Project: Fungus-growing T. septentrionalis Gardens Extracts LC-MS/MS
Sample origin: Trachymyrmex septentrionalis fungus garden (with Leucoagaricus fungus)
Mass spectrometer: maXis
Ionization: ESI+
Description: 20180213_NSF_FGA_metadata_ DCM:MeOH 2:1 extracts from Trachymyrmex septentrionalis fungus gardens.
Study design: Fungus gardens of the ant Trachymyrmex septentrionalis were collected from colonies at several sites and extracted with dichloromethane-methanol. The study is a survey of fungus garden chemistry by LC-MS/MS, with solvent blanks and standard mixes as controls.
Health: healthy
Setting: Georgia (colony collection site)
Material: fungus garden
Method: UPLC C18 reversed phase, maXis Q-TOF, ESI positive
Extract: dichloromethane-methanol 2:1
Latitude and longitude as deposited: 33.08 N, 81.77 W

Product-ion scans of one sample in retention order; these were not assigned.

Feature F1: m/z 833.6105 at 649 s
above 25% of base peak: 221.0839 285.1018 299.0588 355.0646 356.0686 773.5897 831.5884 831.6316 833.6041
below 25%: 195.0949 223.0747 231.9591 234.0712 239.0896 267.0703 267.0890 269.0961 274.9450 281.0497 286.0999 311.1159 341.0144 415.0264 416.0377 661.4352 721.4645 732.6274 791.9147

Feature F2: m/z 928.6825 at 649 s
above 25% of base peak: 928.6849
below 25%: 158.9586 344.1503 362.1556 363.9459 392.9731 517.3519 523.0922 584.3898 591.0086 602.4547 605.3541 694.5038 697.3044 741.4828 756.9824 813.6656 825.9883 838.0112 866.6544 869.5909 869.6591 881.4161 909.1331 913.5596 920.0449 926.5012 926.6930

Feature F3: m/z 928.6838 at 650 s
above 25% of base peak: 928.6805
below 25%: 179.0322 192.1061 217.0063 298.1469 305.1733 307.0861 308.9676 313.0987 314.1382 359.0172 362.1530 363.1703 416.2543 448.9889 489.3306 587.4864 686.4620 764.6338 803.0751 816.5622 817.6021 826.3599 831.2104 861.0389 891.0362 926.3102 926.6680

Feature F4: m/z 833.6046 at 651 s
above 25% of base peak: 207.0307 267.0908 285.0083 299.0587 831.6010 833.6086
below 25%: 173.0815 177.0803 222.0853 239.1034 265.0404 265.0685 266.0767 271.1389 285.1167 300.0618 341.0183 355.0522 356.0666 392.8802 567.3388 576.2674 695.0001 702.5266 720.4762 724.3343 748.9220 830.5664

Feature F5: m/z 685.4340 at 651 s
above 25% of base peak: 685.4313
below 25%: 129.9848 141.0178 222.1001 225.0277 226.0429 238.0451 243.2018 406.2982 420.0443 430.0895 431.0757 458.9795 459.0225 522.9119 526.1993 563.0671 572.2165 615.5048 639.6158 650.5553 655.2814 657.1152 664.5901 669.0524 683.3502 683.7129 683.9284

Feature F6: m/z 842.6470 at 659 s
above 25% of base peak: 842.6440
below 25%: 217.1125 226.9556 227.0053 233.1713 239.1781 240.9558 320.1489 336.1374 341.2084 379.2504 459.1731 479.0786 570.3766 588.1934 618.3987 622.4028 638.0125 667.2302 685.3135 708.7781 729.4915 730.5328 757.0019 777.0380 840.0693 840.6300 841.0669

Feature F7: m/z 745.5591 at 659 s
above 25% of base peak: 745.5656
below 25%: 140.0044 184.0708 195.1220 199.0236 246.0912 315.0036 333.1691 410.1837 462.1980 476.2563 521.3104 543.0699 608.0737 633.4331 634.4483 635.4390 641.9421 662.9752 681.0024 681.5267 705.0220 708.0154 711.4054 729.9884 741.9858 743.5588 743.5884

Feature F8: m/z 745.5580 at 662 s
above 25% of base peak: 633.4313 745.5605
below 25%: 133.9898 242.1340 275.0656 304.0294 337.2901 409.1821 410.1759 477.3223 503.3003 504.2710 519.9349 521.3110 522.3147 544.9809 545.5040 549.0317 631.9444 633.5112 634.4344 635.4557 660.0065 680.0808 683.6264 742.0015 743.4515 743.5830

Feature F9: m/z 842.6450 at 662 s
above 25% of base peak: 842.6494
below 25%: 176.0655 222.9811 279.0789 282.1470 297.2766 337.2747 477.2946 510.9921 540.5394 556.3405 572.3812 573.0530 586.2195 589.2136 616.3659 633.4314 652.9555 728.4927 730.5218 730.5641 731.5191 732.5303 774.5004 774.8583 793.0052 827.8192 840.6304

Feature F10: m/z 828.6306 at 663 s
above 25% of base peak: 391.2815 828.6313
below 25%: 194.1243 222.1589 321.2026 329.2075 377.2802 378.2858 392.2420 392.2922 415.0223 444.1015 462.9331 463.2958 482.3375 518.9451 554.0035 560.9815 575.4211 589.5333 700.9490 701.0006 716.5071 784.9985 819.5997 825.3295 825.7829 826.4107

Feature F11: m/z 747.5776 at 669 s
above 25% of base peak: 745.5598 747.5758
below 25%: 207.1682 279.9924 295.9897 330.2446 342.0371 433.1718 459.2978 465.2613 477.2899 477.3228 503.3082 521.3014 522.2878 522.4038 524.3020 526.5294 591.5038 633.4297 634.4399 635.4490 636.3790 636.4709 664.9653 703.5008 725.4763 744.4996

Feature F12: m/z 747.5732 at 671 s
above 25% of base peak: 745.5629 747.5756
below 25%: 129.1188 141.0499 158.9411 216.1467 311.3031 349.2006 360.2072 391.1717 392.1756 441.0370 446.9535 521.3035 522.3064 523.3224 583.4083 602.3249 613.8527 633.4324 634.4459 635.4453 636.3754 636.4377 652.4594 683.2859 744.5289 745.4534

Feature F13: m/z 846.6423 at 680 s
above 25% of base peak: 846.6453
below 25%: 133.9884 239.9968 273.9997 306.9147 311.9916 423.9614 477.9496 507.0255 521.2937 586.2142 604.4333 605.4496 635.1406 662.5839 663.3766 713.5099 719.5396 722.0755 734.5345 751.9948 762.5782 780.9520 806.9412 842.6829 844.0389 844.4761 844.5689

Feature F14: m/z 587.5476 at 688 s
above 25% of base peak: 587.5435
below 25%: 115.9604 163.0055 284.9716 325.3795 333.1335 413.2120 508.0486 521.2332 527.5015 545.1296 549.3432 568.5996 575.4231 585.2686 585.5986

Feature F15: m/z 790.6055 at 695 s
above 25% of base peak: 722.6304
below 25%: 120.9839 124.0895 153.1256 164.0024 184.0769 210.0603 362.2660 402.2276 420.2686 495.2314 535.4743 540.1648 575.5061 653.1999 722.5225 722.8106 723.6301 724.5707 724.6332 725.0161 725.0899 725.6345 729.4130 736.6292 786.4928

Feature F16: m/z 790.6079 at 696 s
above 25% of base peak: 722.6237 723.6255
below 25%: 123.1080 184.0844 185.0843 223.0860 237.1315 303.0794 327.2135 380.2941 384.2451 402.2527 420.2721 421.2755 433.2222 446.9947 534.8720 576.5154 655.0986 659.4407 668.2620 704.6320 704.9360 723.7231 724.6381 724.7010 725.6241 790.6088

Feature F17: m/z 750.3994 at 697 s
above 25% of base peak: 709.3293 709.3851 710.3286 710.3957 711.3773 712.4074
below 25%: 120.9577 260.9553 279.1826 338.1870 406.2807 477.0024 566.3564 625.9529 629.5425 684.4354 693.4012 694.2981 696.4245 700.9390 705.4761 709.1484 709.4915 711.2847 712.3196 712.3638 733.9839 748.4824

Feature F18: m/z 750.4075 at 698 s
above 25% of base peak: 709.3956 710.3871 711.3978
below 25%: 181.9983 269.1051 319.0002 333.9833 336.1808 401.1569 457.2471 565.2995 589.5402 631.3629 653.2437 653.2652 654.2885 685.0565 693.3531 694.3596 709.2805 710.2249 710.2845 711.2427 712.3227 712.4149 713.3517 713.4590 737.3099

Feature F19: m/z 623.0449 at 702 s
above 25% of base peak: 212.8946 231.9288 248.9742 455.9841 475.9871 477.9336 477.9798 520.0131 540.0139 558.0185
below 25%: 227.9830 245.9200 310.9935 332.9590 334.9268 342.1161 354.9764 393.0049 393.9883 398.9576 431.9896 458.0033 475.8654 478.0601 539.9722 540.9630 541.0087 557.9431

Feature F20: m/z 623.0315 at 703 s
above 25% of base peak: 168.0022 292.9275 351.0172 393.9790 411.9919 413.9645 455.9471 477.9406 478.0164 539.9782 540.0148 541.0179 558.0278 591.3564 620.5448
below 25%: 173.0995 245.9328 250.9046 283.0184 287.9493 331.9113 331.9599 334.9397 345.0149 413.9976 455.9867 540.1213 619.3990

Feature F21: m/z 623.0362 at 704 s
above 25% of base peak: 539.9609 540.0154 623.0352
below 25%: 126.0133 247.8992 247.9254 267.9064 267.9518 269.9503 270.9297 270.9845 274.9252 329.9388 352.9167 353.0371 393.9846 415.0202 455.9805 456.0545 476.0182 477.9414 477.9846 479.0049 557.9572 558.0178 560.0331 581.7753 621.4644

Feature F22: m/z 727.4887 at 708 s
above 25% of base peak: 323.9681 371.2103 412.9549 541.1516 656.9955 664.7939 669.5944 685.4199 686.4368 724.8050 725.1613 725.4847 725.8455
below 25%: 190.1559 309.2751 329.1378 333.1857 465.0211 658.1113 685.4625 688.6463 722.9252

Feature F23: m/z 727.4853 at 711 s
above 25% of base peak: 727.4772
below 25%: 167.9813 216.1838 240.9414 355.0072 439.2172 459.0111 467.2079 499.0227 523.9938 584.4345 631.4352 658.2416 667.2913 685.4584 686.4142 687.0853 687.4319 688.4410 695.2092 698.9090 714.6978 725.1249 725.1715 725.4387 725.4830

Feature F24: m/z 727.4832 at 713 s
above 25% of base peak: 727.4744
below 25%: 101.0699 167.9914 215.0103 226.9537 402.0024 411.0048 411.2626 421.1136 449.0550 477.2202 484.0079 547.2928 568.4140 572.5800 593.4113 649.4248 659.2697 685.4305 685.4872 686.2605 686.4484 687.4243 724.8306 725.1476 725.3138 725.5087 725.6212

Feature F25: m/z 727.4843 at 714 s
above 25% of base peak: 727.4835
below 25%: 116.1056 120.0007 192.1414 200.9436 221.0784 234.0673 263.0271 288.9918 349.0149 363.0060 411.2183 417.1107 456.9610 478.9514 565.3892 595.0152 602.0817 657.5644 660.2732 670.5771 685.4246 685.4600 686.3972 706.5036 724.8535 725.1663 725.5208

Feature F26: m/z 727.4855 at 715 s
above 25% of base peak: 727.4919
below 25%: 135.9727 172.9878 176.0622 236.0909 259.0349 275.1964 310.3040 333.1432 364.9615 413.2667 489.0178 580.9450 590.2330 592.5181 593.9977 619.3613 643.3700 685.4341 686.9955 718.3815 724.5764 724.6676 724.8746 725.1094 725.1774 725.4943 725.7103

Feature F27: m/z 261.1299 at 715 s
above 25% of base peak: 261.1321
below 25%: 136.0996 151.0857 176.0809 179.1584 184.1259 203.1419 220.1970 220.8497 231.8722 258.8759

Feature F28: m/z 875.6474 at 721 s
above 25% of base peak: 218.0889 247.0310 271.2402 286.9435 481.0326 497.9915 537.2637 583.0351 621.4798 623.5068 640.3542 652.4113 652.4495 670.0860 717.2906 728.4760 745.4748 763.5334 764.5404 805.5666 809.0138 831.6558 837.0004 872.1505 873.1899 873.5812 873.6459 873.7002

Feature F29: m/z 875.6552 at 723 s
above 25% of base peak: 875.6613
below 25%: 173.0796 185.0875 226.9519 249.0704 297.1688 436.0121 468.1893 576.5148 579.3749 598.4955 599.0259 601.4685 620.9927 635.1283 685.4460 720.9518 740.4364 750.5172 762.5096 763.4205 763.5177 785.5703 803.3837 843.5614 871.4717 873.0867 874.0851

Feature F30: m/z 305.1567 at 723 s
above 25% of base peak: 305.1584
below 25%: 197.1084 237.1230 303.1446

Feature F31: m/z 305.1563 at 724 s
above 25% of base peak: 305.1561
below 25%: 105.0675 138.0739 240.0306

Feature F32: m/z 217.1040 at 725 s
above 25% of base peak: 217.1060
below 25%: 104.0489 119.0569 124.0791 139.9885 163.1106 173.0348 174.0996 177.1404 199.1228 201.1218

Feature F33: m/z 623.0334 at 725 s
above 25% of base peak: 475.9950 477.9864 540.0038 623.0291
below 25%: 99.9948 217.1242 248.9855 267.9356 269.9944 311.9429 331.9494 336.9361 350.9942 351.9517 353.9625 378.9718 391.9705 393.9752 415.9727 433.9869 438.2444 455.9996 475.9550 540.9948 541.0352 558.0253 559.0330 621.4458

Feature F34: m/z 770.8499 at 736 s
above 25% of base peak: 184.0702 226.9507 362.9285
below 25%: 158.9666 195.0145 218.8995 225.7900 227.9559 294.9388 321.8788 336.9228 363.9281 406.8307 418.8228 423.7790 430.9025 431.8455 456.8315 490.7718 498.8882 536.4638 537.4802 561.8065 589.5406 601.5034 619.4284 633.6117 638.6632

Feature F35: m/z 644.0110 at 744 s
above 25% of base peak: 644.0110
below 25%: 97.0664 115.9634 154.8895 159.1125 193.0154 223.9839 228.8915 240.8313 243.8762 263.8927 280.0646 286.8706 297.9201 302.8920 318.7852 352.8669 373.0506 377.7753 390.6947 445.7156 450.2137 476.0005 505.5916 613.2955 622.0320 637.4283

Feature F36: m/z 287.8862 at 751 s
above 25% of base peak: 156.8771 171.8608 172.8576 190.8735 198.9003 202.8769 208.8905 226.8955
below 25%: 117.9546 128.8625 137.9559 143.8416 162.8617 163.1234 175.0187 188.9205 199.8513 200.8708 201.8387 202.8432 204.8979 206.8887 210.8958 212.9062 214.8954 218.8525 237.9013 269.8176

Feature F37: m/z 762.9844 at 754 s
above 25% of base peak: 540.0097 677.9613 721.9425
below 25%: 123.0126 152.9441 230.8634 232.9364 239.2378 264.8721 264.9013 352.8520 455.7899 455.8472 455.9776 478.0136 502.0149 540.9892 602.0217 611.9213 673.9429 675.9651 678.9772 695.8478 695.9603 696.9602 722.9280 722.9843 739.9611

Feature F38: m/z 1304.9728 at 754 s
above 25% of base peak: 701.9608 703.9584 711.9447 1304.9729
below 25%: 154.8965 230.8950 268.0232 306.9099 334.8396 364.8297 462.8511 480.7544 481.7291 506.7852 622.0294 623.0286 683.9561 685.9553 701.6479 702.9532 705.9617 712.9734 713.9654 714.9651 721.9492 851.9019 885.8214 1091.4369

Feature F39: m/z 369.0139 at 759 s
above 25% of base peak: 123.1075 133.9683 151.9831 167.9414 188.8851 193.0711 194.9595 220.9071 230.0214 235.0858 250.9149 254.8936 259.0287 270.9442 270.9797 277.9894 285.2939 289.9515 297.0271 300.0015 324.2120 329.1213 329.1832 340.2052 350.8394 351.1737 355.7895

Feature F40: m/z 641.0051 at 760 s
above 25% of base peak: 230.8976 449.2339 510.1769 533.5882 602.0560
below 25%: 238.8701 248.9002 320.8231 336.8257 397.7727 420.7597 456.6730 468.7600 470.6658 475.6657 476.6521 500.7456 505.7311 526.8142 530.1518 555.3223 559.4333 598.6821 613.2134 622.0171 622.0602 623.9773 641.0082

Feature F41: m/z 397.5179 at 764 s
above 25% of base peak: 115.9582 133.9680
below 25%: 113.9717 115.9920 125.9898 131.9712 151.9793 212.9177 232.9249 245.9535 247.9306 271.9440 288.8885 295.2736 309.9735 311.9529 316.9818 331.9652 336.9765 337.9806 351.9678 353.9491 354.9502 358.0207 373.9708 374.9635 393.9751 394.9535

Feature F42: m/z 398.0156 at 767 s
above 25% of base peak: 115.9587
below 25%: 111.0231 113.9602 116.9579 131.9714 133.9685 166.9570 167.9359 186.9391 277.9659 286.9677 288.9300 308.9712 309.0003 309.9279 316.9761 318.1295 318.9598 325.9904 331.9360 332.9105 338.9851 347.9931 357.0018 374.9175 378.9710 393.9659 394.9594

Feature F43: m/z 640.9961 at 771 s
above 25% of base peak: 230.9625 250.9347 292.9822 484.7954 518.0162 540.0129 553.1215 555.2012 601.9384 602.0305 602.9630 622.0144 622.1211 630.9971
below 25%: 333.7893 364.7915 456.0127 477.9905 484.6920 495.9754 510.6873 558.6207 561.9988 569.6842 583.0016 602.4641 603.0189 622.0608

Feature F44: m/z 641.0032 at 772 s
above 25% of base peak: 189.9322 213.9218 489.1693 511.5878 515.6900 541.8600 544.6451 549.2241 552.5991 572.7286 584.3088 595.1432 601.9450 602.0233 602.0817 603.0546 604.0314 617.9552
below 25%: 301.2151 356.0735 482.6780 540.0186 582.9440 597.6498 601.9020 622.0361

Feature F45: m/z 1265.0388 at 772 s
above 25% of base peak: 643.9451 644.0023 645.0336
below 25%: 296.8609 524.6184 622.0240 622.0942 640.8158 643.8988 646.0617 721.9256 721.9622 729.9363 784.5156 817.6719 843.8975 844.6724 844.7717 852.5342 891.2643 933.9099 953.3940 1072.4597 1144.3617 1198.6299

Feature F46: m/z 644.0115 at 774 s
above 25% of base peak: 230.8879 266.9106 267.8956 341.2245 357.1197 371.9633 390.7413 427.9017 474.0435 476.1342 509.7557 540.0450 561.6230 582.0100 583.5496 601.9347 602.0025 602.0499 617.9943 619.9049 620.8986 622.0494 631.5496 639.8879 642.0317
below 25%: 474.1640 522.0198 603.0363

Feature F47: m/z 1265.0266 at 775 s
above 25% of base peak: 644.0101 645.0195
below 25%: 248.8919 536.7444 539.9290 586.6562 621.9505 622.0194 622.0592 623.0269 624.7875 626.6440 633.2611 643.8507 643.9208 645.9996 647.8819 648.5921 671.2047 729.8744 774.8242 791.9915 812.6662 841.4549 843.4136 944.2119 1108.5089 1156.0540

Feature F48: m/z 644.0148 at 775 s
above 25% of base peak: 177.9813 188.9180 214.9236 265.9464 274.9390 287.9367 310.0103 329.9006 336.9561 395.6795 398.9680 406.7669 440.6584 459.9907 488.9455 521.9858 527.7083 539.9988 557.9850 581.9806 583.0629 597.9744 601.9073 602.0138 602.9299 603.0350 619.9526 640.3341

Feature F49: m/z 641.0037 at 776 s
above 25% of base peak: 602.0238
below 25%: 250.9080 288.3203 333.8638 336.7794 369.8162 390.4114 435.9802 456.0015 457.7698 470.6749 492.7445 496.9896 517.8723 536.0383 539.9991 550.3333 552.3564 558.7387 561.9543 562.0114 576.6650 582.0145 582.0542 603.0417 604.0350 635.9892

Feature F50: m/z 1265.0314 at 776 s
above 25% of base peak: 644.0048 645.0118
below 25%: 534.7662 541.5462 586.6653 622.0273 623.0469 626.3646 631.8970 658.6131 659.5870 662.5775 703.2534 707.6664 713.9193 721.9795 815.9221 953.2960 1050.2889 1148.4624 1150.5332 1166.3737 1205.6313

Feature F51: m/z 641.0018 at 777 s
above 25% of base peak: 288.9128 478.9752 551.4844 602.0250 603.0215 604.0236 637.9656
below 25%: 300.8480 393.8397 455.9902 472.7349 517.9957 522.4233 536.6874 538.0184 557.0563 576.6835 598.6632 622.0305
